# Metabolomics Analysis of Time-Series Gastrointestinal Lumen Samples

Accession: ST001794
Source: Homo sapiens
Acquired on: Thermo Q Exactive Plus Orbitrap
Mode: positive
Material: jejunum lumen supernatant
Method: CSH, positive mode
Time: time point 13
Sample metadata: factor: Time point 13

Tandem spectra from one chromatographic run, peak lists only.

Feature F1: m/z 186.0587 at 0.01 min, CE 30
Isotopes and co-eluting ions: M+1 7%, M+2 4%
# mass,abundance %
93.0575,0.9
106.0655,5.4
168.0484,2.1
186.0589,100.0

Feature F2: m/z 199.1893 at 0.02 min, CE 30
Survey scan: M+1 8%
# mass,abundance %
74.0967,0.9
199.1895,100.0

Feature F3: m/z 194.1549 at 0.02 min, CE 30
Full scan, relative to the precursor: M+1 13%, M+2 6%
# mass,abundance %
98.0602,1.1
135.0445,6.5
194.1547,100.0

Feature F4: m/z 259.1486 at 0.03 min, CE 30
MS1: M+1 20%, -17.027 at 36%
# mass,abundance %
82.8949,76.1
159.3873,85.7
179.8130,74.2
201.5410,100.0

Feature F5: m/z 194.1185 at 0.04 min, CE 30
# mass,abundance %
98.0602,5.4
135.0447,37.1
194.1205,100.0

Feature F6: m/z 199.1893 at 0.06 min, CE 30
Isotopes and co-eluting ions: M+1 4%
# mass,abundance %
74.0967,0.8
83.0859,0.8
199.1895,100.0

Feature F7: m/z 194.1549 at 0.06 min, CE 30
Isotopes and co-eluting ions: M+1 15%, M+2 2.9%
# mass,abundance %
84.0445,0.8
98.0603,0.9
135.0447,6.2
194.1547,100.0

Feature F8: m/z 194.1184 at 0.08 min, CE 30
# mass,abundance %
98.0603,6.2
135.0445,39.8
194.1202,100.0

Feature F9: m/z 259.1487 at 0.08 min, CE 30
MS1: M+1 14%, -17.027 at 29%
# mass,abundance %
93.2663,100.0
100.7115,86.0
202.5449,94.4
221.1364,89.6

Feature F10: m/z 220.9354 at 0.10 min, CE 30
# mass,abundance %
77.1058,1.7
90.9770,100.0
109.6177,1.6
123.2744,1.8
137.7293,1.8
142.9968,3.0
202.5401,2.3

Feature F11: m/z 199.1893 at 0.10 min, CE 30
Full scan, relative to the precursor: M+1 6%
# mass,abundance %
74.0966,1.3
199.1895,100.0

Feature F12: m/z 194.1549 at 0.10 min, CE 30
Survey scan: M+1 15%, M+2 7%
# mass,abundance %
98.0603,1.0
135.0446,6.4
194.1547,100.0

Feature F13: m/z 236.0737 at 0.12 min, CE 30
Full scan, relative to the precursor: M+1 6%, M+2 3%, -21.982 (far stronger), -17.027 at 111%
# mass,abundance %
95.0490,8.1
95.8808,5.3
97.0885,7.4
104.0714,53.5
133.1041,6.5
141.0007,24.2
171.1203,7.1
219.0485,100.0

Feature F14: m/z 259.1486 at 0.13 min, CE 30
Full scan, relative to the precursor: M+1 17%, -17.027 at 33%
# mass,abundance %
70.7521,95.3
78.5188,86.0
103.0433,74.1
124.2530,71.2
155.1185,70.8
173.5790,87.1
188.3498,88.2
202.3270,100.0

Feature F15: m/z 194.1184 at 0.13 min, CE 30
# mass,abundance %
98.0604,5.3
135.0447,39.5
194.1200,100.0

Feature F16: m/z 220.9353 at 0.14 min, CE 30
# mass,abundance %
90.9771,100.0
95.0491,3.7
156.8046,1.9

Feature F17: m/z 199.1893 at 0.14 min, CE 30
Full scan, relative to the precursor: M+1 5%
# mass,abundance %
74.0965,1.0
100.0760,0.7
199.1895,100.0

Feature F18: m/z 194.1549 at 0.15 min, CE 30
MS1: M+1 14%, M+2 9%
# mass,abundance %
98.0604,0.7
135.0446,6.5
194.1547,100.0

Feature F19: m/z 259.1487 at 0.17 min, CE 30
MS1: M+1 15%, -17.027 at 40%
# mass,abundance %
95.1181,80.1
141.9061,86.0
235.9827,100.0

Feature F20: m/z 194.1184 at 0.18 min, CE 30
# mass,abundance %
98.0602,5.1
135.0446,40.3
194.1205,100.0

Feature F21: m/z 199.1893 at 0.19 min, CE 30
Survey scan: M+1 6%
# mass,abundance %
74.0966,1.1
199.1895,100.0

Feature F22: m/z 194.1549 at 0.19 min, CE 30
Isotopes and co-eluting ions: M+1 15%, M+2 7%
# mass,abundance %
98.0604,0.9
135.0446,7.0
194.1546,100.0

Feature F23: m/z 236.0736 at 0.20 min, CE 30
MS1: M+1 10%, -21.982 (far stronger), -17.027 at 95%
# mass,abundance %
104.0713,47.7
141.0013,23.5
171.1209,9.0
219.0487,100.0
236.0732,9.9

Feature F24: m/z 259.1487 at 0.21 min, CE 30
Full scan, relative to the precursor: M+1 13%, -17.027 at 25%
# mass,abundance %
83.2044,83.3
92.8657,89.4
94.1502,93.9
106.8265,82.8
202.5499,93.9
204.8427,100.0

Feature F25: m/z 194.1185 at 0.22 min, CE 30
# mass,abundance %
98.0603,5.5
135.0445,36.0
194.1203,100.0

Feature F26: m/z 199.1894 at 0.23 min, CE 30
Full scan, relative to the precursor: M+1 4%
# mass,abundance %
74.0967,1.0
199.1895,100.0

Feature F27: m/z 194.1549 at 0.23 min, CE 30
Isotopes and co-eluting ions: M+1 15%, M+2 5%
# mass,abundance %
98.0607,0.5
135.0446,5.7
194.1547,100.0

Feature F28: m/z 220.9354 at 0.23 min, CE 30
# mass,abundance %
90.9770,100.0
97.0793,1.7
152.0792,1.8

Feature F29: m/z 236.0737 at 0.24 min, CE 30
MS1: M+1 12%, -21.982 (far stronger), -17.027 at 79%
# mass,abundance %
104.0707,36.8
141.0008,35.0
182.1004,6.8
219.0485,100.0
236.0731,10.2

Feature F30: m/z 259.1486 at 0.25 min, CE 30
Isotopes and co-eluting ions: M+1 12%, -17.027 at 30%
# mass,abundance %
103.6346,41.3
151.9099,49.1
201.0449,100.0

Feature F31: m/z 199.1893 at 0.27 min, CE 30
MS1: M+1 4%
# mass,abundance %
74.0967,1.1
100.0760,0.7
199.1895,100.0

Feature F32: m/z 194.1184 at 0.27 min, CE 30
# mass,abundance %
98.0604,6.2
135.0446,35.0
194.1203,100.0

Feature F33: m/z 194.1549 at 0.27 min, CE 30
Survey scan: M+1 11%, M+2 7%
# mass,abundance %
98.0602,1.0
135.0447,6.2
194.1547,100.0

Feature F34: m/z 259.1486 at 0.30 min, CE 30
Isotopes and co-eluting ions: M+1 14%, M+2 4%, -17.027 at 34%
# mass,abundance %
100.2357,67.9
108.2791,70.7
127.6662,76.3
163.2655,71.8
185.4270,84.3
202.1633,100.0
203.5546,68.7

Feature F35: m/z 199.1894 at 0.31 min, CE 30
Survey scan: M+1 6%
# mass,abundance %
74.0967,1.1
199.1895,100.0

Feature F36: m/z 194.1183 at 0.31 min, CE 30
# mass,abundance %
98.0603,6.3
135.0446,38.6
194.1205,100.0

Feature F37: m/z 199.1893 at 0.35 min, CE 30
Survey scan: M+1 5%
# mass,abundance %
74.0968,1.1
199.1895,100.0

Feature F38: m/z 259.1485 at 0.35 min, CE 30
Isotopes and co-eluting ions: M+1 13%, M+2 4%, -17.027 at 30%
# mass,abundance %
94.5127,70.1
95.6272,64.0
103.5461,64.6
116.6732,70.7
185.6989,72.2
201.0536,100.0

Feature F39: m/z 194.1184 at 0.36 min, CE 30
# mass,abundance %
98.0604,5.5
135.0445,34.7
194.1200,100.0

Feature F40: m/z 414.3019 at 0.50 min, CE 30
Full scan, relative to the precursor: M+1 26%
# mass,abundance %
76.0395,26.9
107.0860,8.5
121.1016,7.7
135.1172,8.3
147.1174,9.7
149.1331,7.9
158.0818,17.9
161.1333,9.9
175.1490,12.0
201.1645,21.1
215.1804,18.3
321.2577,24.8
339.2679,40.6
414.2982,100.0

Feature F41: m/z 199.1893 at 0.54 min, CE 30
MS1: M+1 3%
# mass,abundance %
74.0967,1.0
199.1895,100.0

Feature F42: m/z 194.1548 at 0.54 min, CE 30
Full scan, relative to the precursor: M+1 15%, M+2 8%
# mass,abundance %
135.0445,6.0
194.1547,100.0

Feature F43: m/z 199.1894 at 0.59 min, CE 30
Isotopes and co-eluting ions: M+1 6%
# mass,abundance %
74.0967,1.1
199.1895,100.0

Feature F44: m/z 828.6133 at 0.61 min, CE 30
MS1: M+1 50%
# mass,abundance %
72.0811,9.7
81.0700,1.7
147.0809,1.7
151.0757,1.8
163.0761,1.6
175.0759,2.2
227.1810,1.6
245.1916,4.9
255.1745,2.0
273.1863,5.5
290.2127,5.6
344.2597,21.1
361.2865,69.7
379.2971,100.0

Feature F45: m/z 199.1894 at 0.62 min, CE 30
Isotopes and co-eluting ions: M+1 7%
# mass,abundance %
74.0968,1.4
199.1895,100.0

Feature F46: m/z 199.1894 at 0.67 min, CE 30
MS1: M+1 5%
# mass,abundance %
74.0966,1.2
196.5813,1.1
199.1894,100.0

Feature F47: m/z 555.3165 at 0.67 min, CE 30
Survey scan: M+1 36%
# mass,abundance %
105.0628,0.6
138.8338,0.9
197.8392,3.4
203.0525,0.7
537.3078,0.8
552.6286,0.7
555.3160,100.0

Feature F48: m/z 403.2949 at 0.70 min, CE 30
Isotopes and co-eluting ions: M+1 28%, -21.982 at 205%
# mass,abundance %
403.2074,1.0
403.2947,100.0

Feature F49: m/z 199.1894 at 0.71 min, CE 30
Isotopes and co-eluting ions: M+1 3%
# mass,abundance %
74.0968,1.0
199.1895,100.0

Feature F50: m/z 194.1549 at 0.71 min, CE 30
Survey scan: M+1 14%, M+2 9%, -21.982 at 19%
# mass,abundance %
84.0447,0.7
98.0604,0.9
135.0446,5.9
194.1547,100.0

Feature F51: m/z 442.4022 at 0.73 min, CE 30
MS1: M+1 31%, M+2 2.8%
# mass,abundance %
102.1282,100.0
216.1968,2.0
341.2825,3.0

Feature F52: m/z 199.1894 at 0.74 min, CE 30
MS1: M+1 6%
# mass,abundance %
74.0966,0.8
199.1895,100.0

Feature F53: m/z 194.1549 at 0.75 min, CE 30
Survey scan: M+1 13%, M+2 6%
# mass,abundance %
98.0603,1.0
135.0447,5.6
194.1546,100.0

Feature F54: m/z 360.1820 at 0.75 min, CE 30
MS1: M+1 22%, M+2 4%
# mass,abundance %
78.9210,3.3
85.0287,100.0
86.0322,37.7
87.0331,15.5
112.1536,4.2
117.8887,4.0
149.0604,29.7
150.0648,10.7
186.2057,3.7
301.2296,6.8

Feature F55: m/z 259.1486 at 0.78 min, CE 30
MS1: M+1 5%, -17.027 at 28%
# mass,abundance %
131.3652,84.6
138.4679,98.6
203.3521,100.0

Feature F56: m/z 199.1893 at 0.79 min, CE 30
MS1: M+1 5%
# mass,abundance %
74.0965,0.9
199.1895,100.0

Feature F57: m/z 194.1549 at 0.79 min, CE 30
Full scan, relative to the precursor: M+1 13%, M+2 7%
# mass,abundance %
98.0604,0.9
135.0444,5.7
194.1547,100.0

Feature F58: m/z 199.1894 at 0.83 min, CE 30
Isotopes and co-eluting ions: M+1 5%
# mass,abundance %
74.0966,1.1
199.1895,100.0

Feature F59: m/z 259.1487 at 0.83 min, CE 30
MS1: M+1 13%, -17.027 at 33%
# mass,abundance %
200.9618,100.0
200.9815,86.5
227.9685,81.4

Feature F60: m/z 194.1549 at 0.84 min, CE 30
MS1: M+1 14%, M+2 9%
# mass,abundance %
98.0604,1.2
135.0445,6.3
194.1547,100.0

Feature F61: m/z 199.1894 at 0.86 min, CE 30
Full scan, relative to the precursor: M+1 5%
# mass,abundance %
74.0967,1.1
199.1895,100.0

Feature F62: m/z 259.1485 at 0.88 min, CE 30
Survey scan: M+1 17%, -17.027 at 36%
# mass,abundance %
97.0151,56.0
109.8829,55.8
182.8545,58.6
200.9686,100.0

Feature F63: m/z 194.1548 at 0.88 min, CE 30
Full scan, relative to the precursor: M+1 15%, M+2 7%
# mass,abundance %
98.0604,0.8
135.0446,6.3
194.1547,100.0

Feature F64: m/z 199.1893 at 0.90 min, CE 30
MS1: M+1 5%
# mass,abundance %
74.0967,1.1
199.1896,100.0

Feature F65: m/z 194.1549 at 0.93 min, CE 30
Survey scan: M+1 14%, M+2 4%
# mass,abundance %
98.0603,0.8
135.0446,6.2
194.1547,100.0

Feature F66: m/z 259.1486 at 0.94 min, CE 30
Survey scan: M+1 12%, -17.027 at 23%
# mass,abundance %
98.8849,77.3
102.9815,86.5
169.0498,100.0
221.1961,89.3

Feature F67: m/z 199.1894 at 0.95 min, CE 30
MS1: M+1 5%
# mass,abundance %
74.0967,0.9
199.1895,100.0

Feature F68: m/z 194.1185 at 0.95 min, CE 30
# mass,abundance %
98.0603,6.3
135.0446,32.8
194.1204,100.0

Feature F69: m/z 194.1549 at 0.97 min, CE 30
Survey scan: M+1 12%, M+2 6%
# mass,abundance %
98.0603,1.1
135.0445,6.0
194.1547,100.0

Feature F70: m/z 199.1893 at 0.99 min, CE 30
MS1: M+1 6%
# mass,abundance %
199.1479,0.5
199.1895,100.0
199.2344,0.8

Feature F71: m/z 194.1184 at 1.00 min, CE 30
# mass,abundance %
98.0602,7.2
135.0447,41.6
194.1204,100.0

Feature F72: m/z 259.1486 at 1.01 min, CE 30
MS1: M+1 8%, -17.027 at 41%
# mass,abundance %
122.6532,80.3
122.9646,71.9
202.5434,100.0

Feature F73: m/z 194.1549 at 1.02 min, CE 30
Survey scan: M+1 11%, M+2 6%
# mass,abundance %
98.0605,1.0
135.0447,5.7
194.1548,100.0

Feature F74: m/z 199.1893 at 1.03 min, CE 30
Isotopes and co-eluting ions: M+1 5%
# mass,abundance %
74.0967,1.0
199.1895,100.0

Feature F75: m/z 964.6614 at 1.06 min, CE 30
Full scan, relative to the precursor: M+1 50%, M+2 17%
# mass,abundance %
79.0545,1.1
81.0701,1.3
83.0857,1.0
95.0861,2.1
109.1014,1.0
121.1013,1.1
197.1914,1.9
238.2537,7.9
250.2543,4.8
251.2377,1.2
268.2646,100.0
286.2751,15.1

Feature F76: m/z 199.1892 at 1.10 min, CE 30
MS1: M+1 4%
# mass,abundance %
74.0966,1.1
199.1894,100.0

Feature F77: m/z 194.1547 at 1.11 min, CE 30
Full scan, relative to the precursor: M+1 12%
# mass,abundance %
98.0602,1.1
104.0710,1.0
135.0444,5.6
194.1546,100.0

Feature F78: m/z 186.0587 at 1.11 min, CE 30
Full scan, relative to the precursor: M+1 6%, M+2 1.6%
# mass,abundance %
93.0575,0.9
106.0655,6.0
168.0487,1.7
186.0588,100.0

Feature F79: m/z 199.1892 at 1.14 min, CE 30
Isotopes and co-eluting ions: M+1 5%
# mass,abundance %
74.0966,1.0
199.1894,100.0

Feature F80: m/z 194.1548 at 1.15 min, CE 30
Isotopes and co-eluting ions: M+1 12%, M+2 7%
# mass,abundance %
98.0603,1.1
135.0444,5.9
194.1546,100.0

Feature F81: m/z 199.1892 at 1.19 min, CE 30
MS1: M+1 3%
# mass,abundance %
74.0967,0.9
199.1894,100.0

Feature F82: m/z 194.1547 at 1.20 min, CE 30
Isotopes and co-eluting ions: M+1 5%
# mass,abundance %
135.0445,6.1
194.1547,100.0

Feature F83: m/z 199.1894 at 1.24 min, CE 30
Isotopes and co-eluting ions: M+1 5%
# mass,abundance %
74.0967,1.1
199.1895,100.0

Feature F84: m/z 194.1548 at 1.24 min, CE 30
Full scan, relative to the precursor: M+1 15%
# mass,abundance %
98.0602,1.2
135.0446,6.0
194.1546,100.0

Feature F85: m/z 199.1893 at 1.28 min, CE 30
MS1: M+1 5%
# mass,abundance %
74.0965,0.9
196.9160,1.4
199.1894,100.0

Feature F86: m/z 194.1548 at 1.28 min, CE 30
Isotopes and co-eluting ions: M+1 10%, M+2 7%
# mass,abundance %
98.0602,1.2
135.0445,6.3
194.1545,100.0

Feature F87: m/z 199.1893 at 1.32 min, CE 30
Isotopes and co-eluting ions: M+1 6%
# mass,abundance %
74.0966,0.9
83.0858,0.7
199.1894,100.0

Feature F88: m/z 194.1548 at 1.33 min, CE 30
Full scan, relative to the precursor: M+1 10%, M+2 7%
# mass,abundance %
98.0603,1.0
135.0445,6.0
194.1547,100.0

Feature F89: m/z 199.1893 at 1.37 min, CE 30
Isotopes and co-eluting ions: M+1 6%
# mass,abundance %
74.0966,1.4
197.2768,1.1
199.1894,100.0

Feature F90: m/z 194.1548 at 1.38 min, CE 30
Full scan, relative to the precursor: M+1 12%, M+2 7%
# mass,abundance %
98.0604,1.0
135.0446,5.5
194.1547,100.0

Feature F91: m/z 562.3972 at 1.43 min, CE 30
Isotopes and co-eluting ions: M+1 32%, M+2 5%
# mass,abundance %
83.0863,15.9
212.0074,18.7
232.2092,17.4
245.2276,65.6
263.2379,100.0
304.1706,70.5
319.2412,16.6
337.2742,58.5
